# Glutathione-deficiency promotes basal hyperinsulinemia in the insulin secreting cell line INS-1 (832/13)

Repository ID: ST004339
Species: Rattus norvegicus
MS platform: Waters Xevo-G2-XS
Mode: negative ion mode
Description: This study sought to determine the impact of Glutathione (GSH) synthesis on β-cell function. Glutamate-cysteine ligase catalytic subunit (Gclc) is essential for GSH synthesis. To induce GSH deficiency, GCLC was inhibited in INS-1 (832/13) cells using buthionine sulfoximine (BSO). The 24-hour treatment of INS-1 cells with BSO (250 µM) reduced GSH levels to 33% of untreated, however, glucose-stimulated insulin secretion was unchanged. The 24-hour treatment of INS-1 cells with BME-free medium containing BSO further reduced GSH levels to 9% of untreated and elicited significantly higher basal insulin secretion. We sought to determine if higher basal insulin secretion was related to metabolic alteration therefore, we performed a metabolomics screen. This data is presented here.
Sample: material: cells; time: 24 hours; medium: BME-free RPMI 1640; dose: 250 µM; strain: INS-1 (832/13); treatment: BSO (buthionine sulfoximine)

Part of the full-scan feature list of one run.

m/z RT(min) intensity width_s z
858.616 0.74 1.2e4 3 -
684.464 0.74 1.1e4 3 -
644.439 0.74 1.0e4 3 -
617.413 0.74 8.6e3 3 -
668.443 0.74 5.9e3 3 -
700.498 0.75 6.9e4 3 1
686.478 0.75 6.7e4 3 1
690.505 0.75 4.2e4 3 1
645.451 0.75 3.9e4 3 1
735.499 0.75 3.3e4 4 -
808.582 0.75 2.7e4 3 1
784.588 0.75 2.1e4 4 -
704.468 0.75 1.8e4 3 -
445.271 0.75 9.0e3 4 -
699.498 0.75 6.8e4 4 -
784.581 0.75 2.2e4 4 -
660.462 0.75 1.6e4 3 1
662.477 0.75 1.6e4 3 1
695.467 0.76 4.8e4 4 -
676.494 0.76 6.3e3 3 -
506.326 0.76 7.3e3 3 -
129.090 0.77 9.8e3 6 -
76.969 0.77 2.8e4 6 -
241.216 0.77 5.5e3 2 -
119.015 0.78 1.9e4 13 -
1036.801 0.79 5.6e3 5 -
253.217 0.80 1.4e4 9 -
340.203 0.80 1.1e4 49 -
237.093 0.80 6.8e3 3 -
247.039 0.81 6.5e3 4 -
1064.829 0.82 5.4e3 10 -
954.709 0.82 5.2e3 5 -
1036.792 0.83 5.5e3 1 -
241.216 0.84 6.1e3 10 -
1014.812 0.84 5.9e3 24 1
1040.831 0.84 5.8e3 8 1
171.137 0.84 4.3e4 3 1
297.152 0.84 1.6e4 15 -
337.235 0.84 6.6e3 8 1
1012.798 0.84 6.0e3 12 1
255.395 0.84 5.4e3 10 -
167.978 0.85 1.8e4 8 -
158.060 0.85 1.3e4 8 -
268.098 0.86 8.2e3 16 -
256.962 0.86 1.2e4 25 -
821.550 0.87 2.1e4 5 -
819.524 0.87 5.7e4 4 -
821.541 0.87 1.9e4 3 -
237.090 0.87 6.6e3 13 -
311.168 0.88 4.9e4 79 1
327.182 0.88 7.4e3 32 -
661.520 0.88 6.7e3 5 -
239.125 0.88 6.6e3 3 -
938.686 0.88 6.4e3 3 1
916.702 0.88 6.2e3 3 1
148.039 0.89 4.0e4 53 1
323.220 0.89 1.4e4 4 1
888.671 0.89 9.9e3 8 1
116.927 0.89 2.8e4 55 -
795.534 0.89 2.4e4 3 1
796.525 0.89 1.1e4 3 -
204.123 0.91 9.1e3 8 -
281.247 0.91 6.6e4 15 -
269.249 0.91 7.7e3 8 -
295.264 0.92 2.2e4 13 -
821.564 0.92 1.2e4 5 -
299.260 0.92 7.8e3 7 1
779.553 0.92 7.1e3 9 -
299.255 0.93 6.1e3 3 -
185.012 0.94 5.5e3 16 -
225.111 0.94 3.2e4 16 -
349.167 0.94 6.4e3 5 1
924.672 0.95 7.2e4 5 1
211.094 0.95 3.7e4 7 -
928.702 0.95 5.3e4 4 1
926.683 0.95 4.1e4 4 1
872.639 0.95 3.5e4 5 1
898.656 0.95 1.8e4 5 1
143.900 0.95 1.8e4 2 -
421.329 0.95 1.2e4 6 1
847.619 0.95 9.4e3 10 1
949.674 0.95 7.2e3 6 -
449.360 0.95 7.1e3 7 1
475.303 0.96 1.2e4 4 1
271.225 0.97 7.3e3 2 -
248.973 0.97 1.4e4 24 -
796.581 0.97 5.8e3 2 -
860.481 0.98 6.1e3 8 1
337.202 0.98 5.7e3 6 -
836.481 0.99 1.3e4 12 1
271.229 0.99 5.4e3 2 -
838.489 0.99 1.8e4 12 1
862.487 0.99 8.6e3 12 -
440.197 1.00 3.0e4 5 1
864.576 1.00 8.3e3 4 -
821.574 1.01 9.3e3 9 1
721.487 1.01 7.2e3 11 -
185.117 1.02 6.6e3 32 -
799.560 1.04 3.7e4 2 -
823.566 1.04 1.8e4 2 -
849.580 1.04 8.0e3 3 -
129.090 1.05 1.6e4 4 1
241.073 1.06 5.7e3 12 -
729.527 1.06 5.4e3 19 -
250.112 1.06 3.0e4 6 -
269.246 1.07 6.2e3 4 -
167.107 1.08 6.5e3 15 -
135.048 1.08 4.0e4 16 -
552.321 1.08 1.4e4 15 -
593.170 1.08 1.2e4 12 1
165.055 1.08 1.0e4 12 1
237.093 1.08 6.7e3 6 -
796.573 1.08 5.2e3 13 -
221.153 1.09 2.0e4 4 1
220.146 1.09 7.2e3 4 -
580.353 1.09 7.1e3 15 1
236.104 1.09 3.2e4 4 -
107.035 1.09 1.2e4 15 -
716.793 1.09 6.4e3 19 -
297.084 1.11 2.0e4 10 -
811.467 1.11 7.6e3 13 -
779.553 1.11 5.8e3 25 -
140.985 1.11 1.1e4 45 -
839.490 1.11 6.6e3 4 -
298.080 1.12 7.8e3 15 -
344.085 1.12 5.3e3 15 -
812.465 1.13 1.7e4 12 1
232.922 1.13 1.5e4 2 -
810.464 1.14 1.9e4 12 -
309.171 1.14 5.7e3 20 -
378.084 1.15 7.5e3 15 -
271.225 1.16 5.4e3 4 -
821.579 1.17 7.0e3 16 -
635.127 1.18 5.5e3 15 1
356.049 1.18 5.5e4 17 1
721.480 1.18 5.4e3 12 -
194.012 1.19 7.0e4 12 1
398.095 1.19 2.1e4 17 -
434.026 1.19 2.1e4 17 1
334.056 1.19 9.6e3 16 -
332.058 1.19 2.6e4 16 -
345.154 1.20 1.6e4 13 1
412.165 1.20 9.9e3 5 1
115.075 1.20 4.0e4 4 1
369.301 1.21 6.4e3 22 1
237.090 1.24 6.9e3 12 -
557.296 1.25 3.1e4 7 -
129.054 1.25 1.3e4 9 -
269.246 1.25 5.4e3 4 -
558.300 1.26 8.1e3 6 -
232.925 1.27 3.3e4 9 -
728.518 1.27 8.0e3 3 -
691.510 1.28 5.9e3 41 -
232.922 1.29 3.5e4 4 -
297.152 1.29 1.6e4 58 -
171.102 1.30 4.5e4 24 1
115.032 1.31 6.1e3 6 -
523.319 1.32 9.8e3 6 1
529.264 1.33 6.6e3 7 1
662.475 1.33 5.6e3 20 -
233.923 1.33 5.5e3 8 -
181.024 1.33 6.7e3 31 -
772.535 1.33 6.0e3 3 -
222.079 1.35 1.0e4 8 -
233.926 1.35 5.2e3 2 -
232.925 1.37 4.0e4 5 -
503.350 1.37 1.5e4 6 1
254.908 1.37 6.5e3 5 -
501.335 1.39 1.7e4 6 1
315.253 1.40 1.2e4 7 1
237.090 1.40 6.1e3 4 -
772.523 1.40 5.9e3 7 -
124.971 1.40 5.4e3 57 -
181.060 1.41 6.6e3 3 -
108.044 1.43 9.5e3 9 -
232.925 1.43 3.5e4 3 -
233.923 1.44 5.5e3 6 -
353.049 1.45 6.4e4 11 1
138.055 1.45 6.1e4 8 -
167.053 1.45 2.2e4 9 1
475.320 1.46 3.9e4 6 1
473.302 1.48 6.2e3 10 -
265.146 1.49 9.6e3 7 -
136.006 1.51 4.2e4 7 -
163.018 1.51 2.3e4 8 -
337.236 1.51 9.4e3 61 -
662.476 1.51 6.7e3 25 -
801.569 1.55 1.0e4 3 -
799.558 1.55 8.9e3 2 -
823.565 1.55 7.6e3 4 -
772.528 1.55 6.7e3 14 -
849.576 1.55 5.3e3 4 -
79.956 1.55 9.5e3 59 -
165.056 1.56 2.6e4 3 -
341.084 1.56 1.1e4 13 -
265.146 1.56 9.7e3 3 -
775.537 1.57 6.9e3 26 -
773.535 1.57 8.0e3 10 -
157.086 1.58 3.2e4 8 -
181.024 1.58 6.8e3 69 -
